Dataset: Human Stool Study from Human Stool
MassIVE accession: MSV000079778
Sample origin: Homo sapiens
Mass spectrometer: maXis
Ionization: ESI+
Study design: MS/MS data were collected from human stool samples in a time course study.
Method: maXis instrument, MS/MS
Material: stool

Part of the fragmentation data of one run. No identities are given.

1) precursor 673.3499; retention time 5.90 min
(102.062, 29%)
(124.073, 27%)
(133.077, 100%)
(134.083, 11%)
(144.069, 40%)
(146.083, 22%)
(155.089, 14%)
(166.079, 30%)
(177.101, 67%)
(188.091, 15%)
(210.103, 10%)
(221.124, 21%)
(243.103, 8%)
(613.296, 8%)

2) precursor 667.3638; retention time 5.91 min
(102.063, 42%)
(117.085, 6%)
(124.075, 20%)
(133.079, 100%)
(134.081, 8%)
(144.068, 15%)
(146.087, 18%)
(155.090, 23%)
(166.080, 13%)
(168.099, 7%)
(177.102, 54%)
(188.092, 7%)
(199.112, 6%)
(221.126, 9%)

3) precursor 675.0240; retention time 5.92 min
(102.063, 45%)
(117.087, 13%)
(124.073, 28%)
(133.079, 100%)
(144.068, 61%)
(146.086, 24%)
(155.090, 18%)
(166.080, 52%)
(177.102, 85%)
(188.092, 11%)
(210.103, 13%)
(221.125, 22%)
(265.152, 13%)
(287.121, 18%)

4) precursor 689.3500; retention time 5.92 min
(102.062, 27%)
(124.074, 24%)
(133.079, 100%)
(144.069, 45%)
(146.086, 21%)
(166.081, 40%)
(177.102, 61%)
(188.091, 20%)
(210.103, 18%)
(221.125, 17%)
(232.117, 10%)
(437.209, 9%)
(687.337, 15%)
(689.347, 60%)

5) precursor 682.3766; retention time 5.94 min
(102.063, 38%)
(117.085, 6%)
(124.074, 27%)
(133.080, 100%)
(134.083, 13%)
(144.069, 9%)
(146.087, 33%)
(155.091, 17%)
(166.081, 14%)
(175.087, 6%)
(177.103, 38%)
(178.108, 8%)
(188.094, 7%)
(221.128, 9%)

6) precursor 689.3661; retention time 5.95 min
(102.064, 28%)
(124.074, 33%)
(133.080, 100%)
(144.070, 62%)
(146.088, 27%)
(155.091, 15%)
(166.082, 44%)
(168.096, 12%)
(177.103, 54%)
(188.094, 29%)
(190.109, 15%)
(221.127, 22%)
(265.151, 15%)
(689.357, 24%)

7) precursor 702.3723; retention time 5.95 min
(102.063, 23%)
(124.075, 29%)
(133.080, 100%)
(144.069, 39%)
(146.086, 17%)
(155.091, 19%)
(166.081, 39%)
(177.103, 76%)
(188.094, 34%)
(210.104, 16%)
(221.127, 28%)
(232.114, 10%)
(481.236, 11%)
(569.283, 9%)

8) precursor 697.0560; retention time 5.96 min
(102.064, 44%)
(113.055, 14%)
(117.086, 11%)
(124.076, 40%)
(133.081, 100%)
(134.083, 19%)
(144.072, 17%)
(146.086, 22%)
(155.091, 21%)
(168.098, 10%)
(175.091, 9%)
(177.104, 67%)
(188.095, 10%)
(221.128, 23%)

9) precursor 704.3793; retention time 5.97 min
(102.064, 26%)
(124.075, 30%)
(133.080, 100%)
(144.070, 58%)
(146.088, 45%)
(155.092, 14%)
(166.082, 23%)
(168.100, 22%)
(177.103, 51%)
(199.114, 12%)
(210.107, 19%)
(221.129, 37%)
(265.151, 11%)
(393.189, 13%)

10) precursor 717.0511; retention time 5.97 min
(102.064, 35%)
(124.076, 21%)
(133.080, 100%)
(134.083, 14%)
(144.071, 85%)
(146.086, 17%)
(155.091, 15%)
(166.081, 46%)
(168.098, 14%)
(177.104, 81%)
(188.095, 28%)
(210.107, 28%)
(221.126, 27%)
(232.118, 11%)

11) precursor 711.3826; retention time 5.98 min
(102.064, 50%)
(113.054, 8%)
(124.076, 31%)
(131.066, 14%)
(133.080, 100%)
(134.084, 8%)
(144.071, 23%)
(146.087, 39%)
(155.091, 23%)
(166.082, 18%)
(175.086, 9%)
(177.104, 72%)
(199.116, 10%)
(221.129, 22%)

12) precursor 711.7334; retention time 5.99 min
(102.064, 30%)
(124.076, 40%)
(131.067, 9%)
(133.081, 100%)
(134.084, 8%)
(144.069, 11%)
(146.088, 20%)
(155.092, 27%)
(166.082, 19%)
(168.099, 11%)
(177.104, 68%)
(188.094, 11%)
(221.130, 16%)
(265.153, 7%)

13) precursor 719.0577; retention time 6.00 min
(102.065, 41%)
(117.086, 14%)
(124.077, 35%)
(131.069, 17%)
(133.081, 100%)
(136.069, 15%)
(144.071, 56%)
(146.088, 17%)
(166.082, 44%)
(177.104, 79%)
(188.096, 21%)
(210.108, 18%)
(221.129, 36%)
(232.124, 14%)

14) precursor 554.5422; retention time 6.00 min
(102.065, 34%)
(124.076, 45%)
(133.081, 100%)
(144.072, 52%)
(146.088, 30%)
(155.092, 14%)
(160.038, 12%)
(166.084, 28%)
(174.066, 14%)
(177.105, 65%)
(188.096, 23%)
(221.128, 20%)
(233.060, 12%)
(437.217, 11%)

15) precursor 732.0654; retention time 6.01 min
(102.064, 28%)
(124.076, 26%)
(133.081, 100%)
(144.070, 83%)
(146.089, 18%)
(155.091, 15%)
(166.084, 39%)
(168.100, 15%)
(177.105, 99%)
(188.095, 35%)
(190.109, 14%)
(210.107, 17%)
(221.130, 51%)
(232.118, 14%)

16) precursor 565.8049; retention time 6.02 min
(102.064, 23%)
(124.075, 27%)
(133.081, 100%)
(134.085, 18%)
(137.060, 11%)
(144.071, 55%)
(146.087, 20%)
(166.084, 37%)
(168.101, 13%)
(177.105, 62%)
(188.095, 33%)
(210.107, 19%)
(221.129, 17%)
(481.243, 11%)

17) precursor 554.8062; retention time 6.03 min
(102.065, 41%)
(117.088, 5%)
(124.076, 32%)
(131.066, 7%)
(133.081, 100%)
(134.085, 7%)
(144.072, 10%)
(146.088, 18%)
(155.094, 12%)
(166.084, 10%)
(168.100, 6%)
(177.105, 51%)
(188.095, 5%)
(221.129, 7%)

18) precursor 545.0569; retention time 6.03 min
(102.065, 52%)
(117.088, 8%)
(124.077, 33%)
(133.081, 100%)
(134.083, 13%)
(144.072, 23%)
(146.088, 32%)
(155.093, 21%)
(166.083, 11%)
(177.105, 45%)
(196.081, 7%)
(221.129, 9%)
(299.164, 12%)
(300.172, 18%)

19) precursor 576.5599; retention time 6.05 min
(102.065, 27%)
(124.076, 29%)
(133.082, 100%)
(144.072, 55%)
(146.089, 29%)
(166.084, 38%)
(174.067, 12%)
(177.106, 78%)
(178.108, 11%)
(188.097, 20%)
(210.110, 20%)
(221.131, 23%)
(232.121, 14%)
(437.220, 11%)

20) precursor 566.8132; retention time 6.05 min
(102.065, 39%)
(111.070, 5%)
(124.077, 38%)
(133.082, 100%)
(144.073, 15%)
(146.089, 20%)
(155.094, 17%)
(166.084, 6%)
(168.099, 5%)
(175.089, 5%)
(177.106, 42%)
(188.096, 8%)
(196.079, 7%)
(221.131, 12%)

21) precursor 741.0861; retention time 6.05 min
(102.064, 44%)
(124.076, 17%)
(131.064, 9%)
(133.081, 100%)
(134.084, 8%)
(144.072, 16%)
(146.089, 20%)
(155.094, 23%)
(166.083, 13%)
(168.101, 10%)
(177.105, 51%)
(180.094, 14%)
(196.074, 8%)
(221.129, 21%)

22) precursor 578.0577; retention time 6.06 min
(102.065, 31%)
(124.077, 35%)
(133.082, 100%)
(144.071, 26%)
(146.089, 28%)
(155.094, 15%)
(166.084, 20%)
(168.100, 11%)
(177.106, 76%)
(178.110, 9%)
(188.097, 18%)
(190.111, 9%)
(221.129, 20%)
(578.052, 9%)

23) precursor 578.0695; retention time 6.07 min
(102.064, 41%)
(124.075, 40%)
(131.065, 6%)
(133.081, 100%)
(134.082, 6%)
(144.070, 17%)
(146.088, 21%)
(155.092, 21%)
(166.082, 10%)
(168.100, 7%)
(175.089, 6%)
(177.104, 49%)
(188.094, 9%)
(221.128, 9%)

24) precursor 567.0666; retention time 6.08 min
(102.064, 56%)
(124.075, 43%)
(133.081, 100%)
(134.086, 11%)
(139.042, 7%)
(144.072, 19%)
(146.087, 26%)
(155.092, 22%)
(168.100, 9%)
(175.088, 7%)
(177.105, 57%)
(178.106, 7%)
(188.093, 9%)
(221.130, 13%)

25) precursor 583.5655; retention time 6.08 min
(102.064, 30%)
(124.076, 32%)
(133.080, 100%)
(144.070, 29%)
(146.088, 21%)
(155.092, 14%)
(166.083, 17%)
(168.099, 9%)
(177.104, 65%)
(188.095, 10%)
(221.127, 13%)
(349.166, 10%)
(437.212, 12%)
(481.243, 11%)

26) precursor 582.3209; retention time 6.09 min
(102.064, 43%)
(124.076, 61%)
(133.081, 100%)
(144.071, 41%)
(146.088, 25%)
(155.093, 12%)
(166.083, 19%)
(168.100, 10%)
(177.104, 65%)
(188.093, 16%)
(221.128, 16%)
(393.190, 14%)
(437.214, 12%)
(481.241, 10%)

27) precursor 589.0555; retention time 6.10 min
(102.060, 61%)
(124.071, 43%)
(133.076, 100%)
(144.066, 15%)
(146.081, 27%)
(155.086, 22%)
(166.077, 12%)
(177.098, 55%)
(221.121, 10%)
(297.100, 14%)
(299.116, 16%)
(464.180, 46%)
(465.185, 28%)
(466.194, 51%)

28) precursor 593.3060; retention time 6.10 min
(102.060, 46%)
(124.071, 41%)
(133.075, 100%)
(144.066, 45%)
(146.082, 36%)
(155.087, 16%)
(166.077, 26%)
(177.098, 70%)
(188.087, 14%)
(221.121, 16%)
(299.115, 25%)
(466.195, 52%)
(467.198, 21%)
(481.222, 13%)

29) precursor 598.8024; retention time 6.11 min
(102.060, 42%)
(124.072, 39%)
(131.059, 7%)
(133.076, 100%)
(134.078, 7%)
(144.066, 24%)
(146.083, 25%)
(155.087, 15%)
(166.077, 25%)
(168.092, 9%)
(177.098, 69%)
(188.087, 11%)
(199.107, 8%)
(221.121, 17%)

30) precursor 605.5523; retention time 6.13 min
(102.059, 38%)
(124.070, 35%)
(133.074, 100%)
(134.078, 9%)
(144.064, 45%)
(146.081, 27%)
(155.084, 13%)
(166.075, 25%)
(168.092, 18%)
(175.079, 8%)
(177.096, 71%)
(188.087, 10%)
(221.119, 24%)
(525.239, 8%)

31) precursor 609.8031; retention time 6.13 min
(102.060, 36%)
(124.070, 27%)
(133.075, 100%)
(134.079, 8%)
(144.064, 19%)
(146.081, 21%)
(155.085, 17%)
(166.075, 20%)
(168.090, 9%)
(177.096, 66%)
(180.086, 17%)
(188.086, 9%)
(210.097, 12%)
(221.117, 14%)

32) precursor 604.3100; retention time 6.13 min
(102.059, 38%)
(124.070, 34%)
(133.075, 100%)
(144.065, 26%)
(146.081, 17%)
(155.085, 9%)
(166.074, 24%)
(168.091, 8%)
(177.096, 55%)
(188.086, 13%)
(221.118, 12%)
(393.177, 8%)
(437.199, 7%)
(481.216, 7%)

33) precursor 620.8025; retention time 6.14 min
(102.060, 35%)
(124.070, 36%)
(133.075, 100%)
(144.064, 62%)
(146.081, 21%)
(155.085, 19%)
(166.075, 42%)
(168.091, 13%)
(177.096, 92%)
(188.086, 29%)
(210.096, 17%)
(221.118, 26%)
(232.107, 11%)
(481.222, 9%)

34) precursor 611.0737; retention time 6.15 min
(102.061, 58%)
(124.073, 37%)
(131.059, 6%)
(133.077, 100%)
(134.080, 8%)
(144.066, 12%)
(146.082, 26%)
(155.087, 15%)
(166.077, 11%)
(168.094, 6%)
(177.099, 55%)
(180.089, 27%)
(188.089, 7%)
(221.120, 8%)

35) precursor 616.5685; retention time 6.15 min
(102.061, 41%)
(124.072, 35%)
(133.077, 100%)
(144.067, 54%)
(146.083, 28%)
(155.087, 15%)
(166.078, 36%)
(168.095, 12%)
(177.099, 78%)
(180.089, 30%)
(188.089, 22%)
(221.122, 15%)
(437.203, 15%)
(481.228, 11%)

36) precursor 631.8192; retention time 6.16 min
(102.061, 30%)
(124.072, 30%)
(133.077, 100%)
(144.067, 40%)
(146.084, 20%)
(155.087, 14%)
(166.078, 30%)
(177.100, 56%)
(188.089, 19%)
(210.100, 13%)
(221.122, 16%)
(232.112, 13%)
(481.225, 9%)
(613.296, 7%)

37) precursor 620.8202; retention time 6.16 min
(102.061, 51%)
(111.065, 6%)
(124.072, 38%)
(131.061, 6%)
(133.077, 100%)
(144.066, 16%)
(146.083, 28%)
(155.088, 16%)
(166.078, 11%)
(168.094, 6%)
(175.083, 6%)
(177.099, 55%)
(188.089, 8%)
(221.122, 15%)

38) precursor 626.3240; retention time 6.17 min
(102.061, 37%)
(124.072, 36%)
(133.076, 100%)
(144.067, 32%)
(146.084, 26%)
(155.087, 15%)
(166.077, 24%)
(168.093, 11%)
(175.083, 9%)
(177.099, 53%)
(188.090, 14%)
(221.123, 14%)
(393.180, 8%)
(569.272, 7%)

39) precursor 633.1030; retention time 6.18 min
(102.065, 48%)
(124.076, 30%)
(131.064, 6%)
(133.081, 100%)
(134.084, 9%)
(144.071, 14%)
(146.088, 23%)
(155.092, 17%)
(166.082, 8%)
(168.099, 6%)
(175.089, 7%)
(177.105, 51%)
(188.094, 8%)
(221.128, 15%)

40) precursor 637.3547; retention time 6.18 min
(102.065, 42%)
(124.076, 33%)
(131.066, 8%)
(133.081, 100%)
(144.071, 39%)
(146.088, 27%)
(155.093, 13%)
(166.084, 20%)
(168.101, 13%)
(177.105, 59%)
(188.095, 14%)
(221.129, 18%)
(265.152, 10%)
(437.215, 10%)

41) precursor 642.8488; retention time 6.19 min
(102.064, 41%)
(124.077, 34%)
(133.081, 100%)
(134.084, 9%)
(144.071, 28%)
(146.087, 25%)
(155.093, 15%)
(166.083, 19%)
(168.099, 9%)
(177.105, 54%)
(188.095, 15%)
(210.108, 9%)
(221.129, 13%)
(232.120, 7%)

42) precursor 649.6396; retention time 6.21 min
(102.069, 36%)
(124.083, 38%)
(133.088, 100%)
(144.078, 45%)
(146.095, 31%)
(155.100, 18%)
(166.092, 28%)
(168.108, 13%)
(175.098, 11%)
(177.113, 63%)
(188.104, 17%)
(210.117, 13%)
(221.139, 20%)
(393.211, 9%)

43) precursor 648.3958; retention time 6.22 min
(102.070, 34%)
(124.082, 29%)
(133.088, 100%)
(134.090, 8%)
(144.077, 28%)
(146.095, 22%)
(155.101, 15%)
(166.092, 23%)
(168.108, 14%)
(175.096, 7%)
(177.114, 56%)
(178.117, 8%)
(188.106, 12%)
(221.140, 16%)

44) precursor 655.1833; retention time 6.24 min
(102.074, 51%)
(113.066, 6%)
(124.088, 34%)
(131.077, 6%)
(133.094, 100%)
(134.097, 8%)
(144.086, 9%)
(146.102, 21%)
(155.108, 15%)
(166.100, 14%)
(168.115, 7%)
(177.122, 52%)
(188.113, 5%)
(221.151, 9%)

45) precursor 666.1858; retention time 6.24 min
(102.074, 51%)
(124.088, 43%)
(131.078, 6%)
(133.094, 100%)
(134.098, 6%)
(144.085, 14%)
(146.102, 28%)
(155.108, 17%)
(166.099, 13%)
(168.116, 8%)
(175.106, 8%)
(177.122, 63%)
(188.113, 7%)
(221.151, 12%)

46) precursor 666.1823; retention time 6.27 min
(102.073, 67%)
(111.079, 8%)
(117.096, 11%)
(124.086, 38%)
(133.093, 100%)
(134.097, 7%)
(144.084, 15%)
(146.101, 33%)
(155.106, 26%)
(166.098, 8%)
(175.104, 8%)
(177.120, 66%)
(188.111, 7%)
(221.148, 11%)

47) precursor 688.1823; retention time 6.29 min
(102.071, 59%)
(117.094, 10%)
(124.085, 42%)
(131.074, 10%)
(133.090, 100%)
(134.092, 6%)
(144.081, 12%)
(146.097, 23%)
(155.102, 21%)
(159.104, 7%)
(168.110, 11%)
(177.116, 62%)
(199.130, 8%)
(221.143, 9%)

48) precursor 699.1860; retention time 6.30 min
(102.071, 47%)
(124.084, 41%)
(131.074, 6%)
(133.090, 100%)
(134.093, 8%)
(144.081, 10%)
(146.098, 29%)
(155.103, 21%)
(166.094, 10%)
(168.112, 8%)
(175.100, 7%)
(177.117, 54%)
(188.108, 6%)
(221.144, 11%)

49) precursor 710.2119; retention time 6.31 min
(102.074, 47%)
(124.087, 40%)
(131.077, 7%)
(133.093, 100%)
(134.096, 7%)
(144.083, 10%)
(146.101, 30%)
(155.107, 22%)
(166.097, 8%)
(168.115, 9%)
(175.103, 6%)
(177.121, 64%)
(199.135, 7%)
(221.148, 13%)

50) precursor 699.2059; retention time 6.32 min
(102.074, 40%)
(117.098, 7%)
(124.087, 49%)
(131.076, 8%)
(133.093, 100%)
(134.096, 11%)
(144.084, 9%)
(146.101, 31%)
(155.107, 21%)
(166.098, 9%)
(168.115, 8%)
(175.104, 7%)
(177.120, 54%)
(221.148, 12%)

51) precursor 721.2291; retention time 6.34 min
(102.075, 39%)
(117.099, 7%)
(124.088, 42%)
(131.079, 6%)
(133.095, 100%)
(134.098, 7%)
(144.086, 8%)
(146.103, 27%)
(155.109, 22%)
(168.117, 9%)
(175.107, 7%)
(177.123, 50%)
(199.136, 6%)
(221.151, 10%)

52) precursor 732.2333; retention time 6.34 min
(102.075, 40%)
(117.099, 6%)
(124.088, 37%)
(133.095, 100%)
(134.098, 6%)
(144.086, 9%)
(146.103, 31%)
(155.108, 22%)
(166.101, 8%)
(168.117, 10%)
(175.107, 7%)
(177.123, 56%)
(199.137, 7%)
(221.152, 13%)

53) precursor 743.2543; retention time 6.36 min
(102.077, 40%)
(124.091, 42%)
(131.081, 6%)
(133.097, 100%)
(134.099, 7%)
(144.088, 8%)
(146.105, 26%)
(155.111, 21%)
(166.103, 6%)
(168.119, 10%)
(175.109, 8%)
(177.126, 56%)
(199.140, 8%)
(221.154, 12%)

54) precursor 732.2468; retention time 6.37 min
(102.076, 45%)
(111.082, 6%)
(124.090, 44%)
(131.080, 7%)
(133.097, 100%)
(134.099, 9%)
(144.087, 9%)
(146.105, 33%)
(155.111, 22%)
(168.119, 10%)
(175.108, 7%)
(177.125, 68%)
(199.140, 7%)
(221.155, 12%)

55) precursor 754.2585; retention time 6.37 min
(102.077, 38%)
(117.101, 7%)
(124.090, 33%)
(131.080, 7%)
(133.097, 100%)
(134.099, 7%)
(144.088, 8%)
(146.105, 22%)
(155.111, 21%)
(166.102, 6%)
(168.119, 9%)
(175.110, 6%)
(177.126, 52%)
(221.155, 11%)

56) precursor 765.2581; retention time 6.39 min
(102.075, 38%)
(117.099, 7%)
(124.089, 34%)
(133.095, 100%)
(134.098, 6%)
(144.086, 8%)
(146.103, 28%)
(155.109, 20%)
(166.100, 5%)
(168.117, 10%)
(175.106, 7%)
(177.123, 53%)
(199.137, 6%)
(221.152, 14%)

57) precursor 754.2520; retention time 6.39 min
(102.075, 44%)
(111.080, 7%)
(117.099, 8%)
(124.089, 45%)
(131.078, 8%)
(133.095, 100%)
(144.086, 10%)
(146.103, 29%)
(155.109, 23%)
(168.117, 11%)
(175.106, 8%)
(177.123, 55%)
(199.137, 7%)
(221.152, 13%)

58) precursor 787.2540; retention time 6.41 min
(102.073, 38%)
(124.086, 38%)
(133.092, 100%)
(134.095, 5%)
(144.083, 7%)
(146.100, 29%)
(155.105, 23%)
(166.096, 7%)
(168.113, 9%)
(175.103, 8%)
(177.119, 61%)
(190.126, 5%)
(199.131, 7%)
(221.147, 13%)

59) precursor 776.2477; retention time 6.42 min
(102.073, 50%)
(117.096, 8%)
(124.086, 46%)
(131.076, 8%)
(133.092, 100%)
(134.095, 6%)
(144.083, 8%)
(146.100, 35%)
(155.105, 21%)
(168.113, 9%)
(175.103, 6%)
(177.119, 63%)
(199.132, 8%)
(221.147, 15%)

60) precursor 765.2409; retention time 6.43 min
(102.072, 42%)
(111.076, 6%)
(117.095, 6%)
(124.086, 33%)
(131.076, 7%)
(133.091, 100%)
(144.082, 6%)
(146.099, 25%)
(155.105, 19%)
(168.113, 8%)
(175.101, 8%)
(177.118, 50%)
(199.134, 6%)
(221.146, 14%)

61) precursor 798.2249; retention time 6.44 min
(102.068, 39%)
(117.091, 8%)
(124.080, 42%)
(131.069, 7%)
(133.085, 100%)
(134.089, 6%)
(144.076, 6%)
(146.093, 32%)
(155.098, 19%)
(168.106, 13%)
(175.094, 8%)
(177.111, 66%)
(199.123, 9%)
(221.136, 15%)

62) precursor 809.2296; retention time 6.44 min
(102.068, 36%)
(117.091, 8%)
(124.080, 37%)
(131.069, 7%)
(133.085, 100%)
(134.088, 7%)
(144.076, 7%)
(146.093, 29%)
(155.098, 22%)
(168.105, 10%)
(175.094, 9%)
(177.111, 58%)
(199.123, 7%)
(221.136, 14%)

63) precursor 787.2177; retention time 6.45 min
(102.068, 36%)
(117.091, 7%)
(124.080, 43%)
(131.069, 7%)
(133.085, 100%)
(134.089, 9%)
(144.075, 6%)
(146.093, 31%)
(155.098, 26%)
(168.106, 12%)
(175.094, 6%)
(177.111, 54%)
(199.123, 10%)
(221.136, 16%)

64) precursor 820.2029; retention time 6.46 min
(102.063, 38%)
(117.086, 5%)
(124.075, 35%)
(131.064, 7%)
(133.080, 100%)
(144.070, 6%)
(146.087, 30%)
(155.091, 18%)
(166.081, 6%)
(168.098, 11%)
(175.087, 8%)
(177.103, 53%)
(199.115, 6%)
(221.127, 12%)

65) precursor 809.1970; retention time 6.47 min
(102.064, 41%)
(117.086, 8%)
(124.075, 43%)
(131.064, 7%)
(133.080, 100%)
(134.083, 6%)
(146.086, 35%)
(155.091, 24%)
(168.098, 14%)
(175.087, 8%)
(177.103, 53%)
(190.109, 7%)
(199.114, 8%)
(221.127, 15%)

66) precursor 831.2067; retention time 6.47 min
(102.064, 36%)
(117.086, 7%)
(124.075, 36%)
(131.064, 6%)
(133.080, 100%)
(134.083, 7%)
(144.070, 7%)
(146.086, 33%)
(155.091, 21%)
(168.098, 10%)
(175.087, 8%)
(177.103, 56%)
(199.114, 8%)
(221.127, 16%)

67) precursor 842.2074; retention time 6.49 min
(102.063, 36%)
(113.054, 6%)
(117.085, 9%)
(124.074, 38%)
(131.063, 8%)
(133.079, 100%)
(134.082, 6%)
(146.086, 35%)
(155.090, 23%)
(168.096, 13%)
(175.086, 10%)
(177.102, 62%)
(199.114, 9%)
(221.125, 14%)

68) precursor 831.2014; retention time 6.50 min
(102.062, 48%)
(113.053, 6%)
(117.085, 7%)
(124.074, 44%)
(131.063, 7%)
(133.078, 100%)
(134.082, 8%)
(146.085, 32%)
(155.090, 24%)
(168.097, 11%)
(175.085, 11%)
(177.102, 61%)
(199.114, 8%)
(221.125, 15%)

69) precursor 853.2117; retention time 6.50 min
(102.062, 29%)
(113.053, 6%)
(117.085, 6%)
(124.074, 37%)
(131.062, 6%)
(133.079, 100%)
(134.082, 5%)
(146.085, 31%)
(155.090, 20%)
(168.097, 11%)
(175.086, 10%)
(177.102, 57%)
(199.113, 7%)
(221.125, 14%)

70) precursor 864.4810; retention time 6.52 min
(102.064, 38%)
(117.087, 10%)
(124.075, 45%)
(131.064, 8%)
(133.081, 100%)
(134.083, 7%)
(144.070, 7%)
(146.087, 34%)
(155.092, 22%)
(168.099, 15%)
(175.088, 9%)
(177.104, 59%)
(199.115, 9%)
(221.128, 20%)

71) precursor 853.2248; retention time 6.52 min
(102.064, 32%)
(117.086, 6%)
(124.075, 42%)
(131.064, 8%)
(133.080, 100%)
(134.084, 6%)
(146.087, 30%)
(155.092, 21%)
(159.093, 5%)
(168.099, 13%)
(175.088, 10%)
(177.104, 61%)
(199.116, 9%)
(221.128, 17%)

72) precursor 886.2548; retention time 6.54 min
(102.065, 33%)
(117.087, 8%)
(124.077, 40%)
(131.066, 7%)
(133.082, 100%)
(144.072, 7%)
(146.089, 32%)
(155.094, 17%)
(168.101, 13%)
(175.090, 11%)
(177.107, 62%)
(199.118, 10%)
(221.132, 16%)
(265.156, 6%)

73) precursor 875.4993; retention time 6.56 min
(102.065, 42%)
(117.088, 9%)
(124.077, 38%)
(131.067, 9%)
(133.082, 100%)
(144.071, 8%)
(146.089, 29%)
(155.094, 27%)
(166.085, 7%)
(168.101, 13%)
(175.090, 10%)
(177.107, 56%)
(188.096, 7%)
(221.130, 16%)

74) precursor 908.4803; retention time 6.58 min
(102.061, 29%)
(117.083, 8%)
(124.072, 34%)
(131.061, 7%)
(133.077, 100%)
(146.083, 30%)
(155.087, 19%)
(168.094, 10%)
(175.083, 10%)
(177.099, 59%)
(188.090, 6%)
(190.106, 6%)
(199.111, 10%)
(221.122, 15%)

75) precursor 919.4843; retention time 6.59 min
(102.061, 28%)
(113.052, 7%)
(117.083, 8%)
(124.072, 42%)
(133.077, 100%)
(144.066, 8%)
(146.084, 25%)
(155.087, 16%)
(168.094, 12%)
(175.083, 11%)
(177.099, 66%)
(190.107, 9%)
(199.110, 12%)
(221.122, 19%)

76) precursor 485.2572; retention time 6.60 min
(102.060, 100%)
(124.071, 63%)
(126.034, 15%)
(131.053, 16%)
(133.075, 95%)
(134.079, 16%)
(137.055, 22%)
(146.081, 25%)
(152.047, 22%)
(155.086, 24%)
(160.032, 26%)
(174.061, 20%)
(177.098, 67%)
(437.200, 17%)

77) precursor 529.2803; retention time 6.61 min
(102.061, 56%)
(113.051, 6%)
(124.072, 39%)
(131.059, 9%)
(133.076, 100%)
(134.078, 7%)
(144.065, 8%)
(146.083, 21%)
(155.086, 15%)
(159.091, 7%)
(168.094, 8%)
(174.061, 6%)
(177.098, 57%)
(221.119, 8%)

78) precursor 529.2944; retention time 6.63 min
(102.063, 55%)
(111.067, 8%)
(124.075, 40%)
(131.058, 11%)
(133.079, 100%)
(134.084, 8%)
(137.057, 8%)
(144.068, 10%)
(146.086, 28%)
(155.091, 16%)
(168.100, 9%)
(177.103, 47%)
(178.105, 10%)
(221.128, 9%)

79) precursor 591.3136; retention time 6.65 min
(102.061, 56%)
(124.072, 39%)
(131.056, 7%)
(133.076, 100%)
(144.066, 14%)
(146.082, 26%)
(155.087, 19%)
(166.077, 12%)
(168.094, 7%)
(174.062, 7%)
(175.081, 8%)
(177.099, 52%)
(190.103, 8%)
(221.121, 12%)

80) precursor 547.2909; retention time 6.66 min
(102.061, 47%)
(111.063, 6%)
(117.083, 6%)
(124.072, 45%)
(131.059, 10%)
(133.076, 100%)
(134.080, 9%)
(144.069, 7%)
(146.083, 29%)
(155.086, 12%)
(168.095, 11%)
(177.099, 56%)
(196.071, 6%)
(221.120, 13%)

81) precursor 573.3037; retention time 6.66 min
(102.061, 60%)
(115.068, 5%)
(117.082, 5%)
(124.072, 45%)
(131.060, 5%)
(133.076, 100%)
(134.080, 7%)
(144.066, 7%)
(146.083, 29%)
(155.088, 15%)
(168.093, 10%)
(175.081, 6%)
(177.099, 53%)
(221.122, 9%)

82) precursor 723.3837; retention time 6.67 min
(102.061, 50%)
(111.067, 15%)
(124.072, 61%)
(133.075, 100%)
(137.052, 11%)
(144.067, 21%)
(146.083, 36%)
(155.087, 20%)
(168.091, 18%)
(177.098, 78%)
(188.088, 16%)
(190.106, 12%)
(199.106, 11%)
(221.120, 14%)

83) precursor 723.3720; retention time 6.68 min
(102.060, 67%)
(124.071, 50%)
(131.057, 17%)
(133.075, 100%)
(144.063, 37%)
(146.081, 27%)
(155.085, 23%)
(166.076, 25%)
(168.094, 15%)
(177.097, 98%)
(188.085, 22%)
(190.104, 13%)
(221.117, 26%)
(233.047, 12%)

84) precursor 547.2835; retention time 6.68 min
(102.059, 63%)
(111.063, 9%)
(117.082, 7%)
(124.070, 53%)
(133.075, 100%)
(144.064, 9%)
(146.081, 32%)
(155.084, 14%)
(166.075, 9%)
(168.090, 10%)
(174.057, 9%)
(177.096, 45%)
(178.100, 11%)
(221.118, 14%)

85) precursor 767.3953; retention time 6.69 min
(102.060, 41%)
(124.070, 46%)
(131.058, 7%)
(133.074, 100%)
(144.064, 19%)
(146.081, 27%)
(155.085, 15%)
(166.076, 22%)
(168.092, 17%)
(177.096, 61%)
(188.085, 11%)
(190.103, 7%)
(210.096, 8%)
(221.118, 16%)

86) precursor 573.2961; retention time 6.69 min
(102.060, 69%)
(111.064, 6%)
(124.070, 46%)
(131.058, 8%)
(133.075, 100%)
(134.078, 8%)
(144.064, 8%)
(146.081, 24%)
(155.086, 12%)
(168.092, 10%)
(175.081, 6%)
(177.096, 53%)
(178.101, 6%)
(221.118, 6%)

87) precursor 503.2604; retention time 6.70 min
(102.060, 79%)
(113.052, 11%)
(124.068, 37%)
(133.074, 100%)
(139.038, 20%)
(146.080, 33%)
(152.042, 15%)
(155.086, 21%)
(159.091, 13%)
(174.055, 18%)
(177.096, 38%)
(196.068, 13%)
(221.119, 14%)
(287.114, 11%)

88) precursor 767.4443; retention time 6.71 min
(102.066, 31%)
(113.057, 11%)
(124.078, 52%)
(133.083, 100%)
(144.074, 22%)
(146.090, 31%)
(155.096, 23%)
(166.085, 18%)
(168.102, 19%)
(175.089, 15%)
(177.107, 43%)
(188.097, 16%)
(196.081, 13%)
(254.136, 11%)

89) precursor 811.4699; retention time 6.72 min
(102.066, 47%)
(124.078, 50%)
(133.083, 100%)
(144.074, 38%)
(146.091, 51%)
(155.094, 17%)
(166.086, 26%)
(168.103, 18%)
(175.089, 16%)
(177.108, 60%)
(188.098, 20%)
(190.114, 14%)
(210.112, 16%)
(221.133, 17%)

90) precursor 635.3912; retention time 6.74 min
(102.070, 51%)
(117.093, 6%)
(124.083, 48%)
(133.088, 100%)
(144.079, 19%)
(146.095, 31%)
(155.100, 18%)
(166.091, 16%)
(168.108, 14%)
(177.114, 67%)
(188.103, 10%)
(190.121, 6%)
(210.118, 6%)
(221.141, 16%)

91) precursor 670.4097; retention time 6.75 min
(102.069, 35%)
(124.083, 36%)
(133.088, 100%)
(144.080, 20%)
(146.095, 25%)
(155.100, 13%)
(166.093, 21%)
(168.109, 14%)
(175.095, 9%)
(177.113, 52%)
(188.106, 15%)
(190.120, 8%)
(210.116, 10%)
(221.137, 12%)
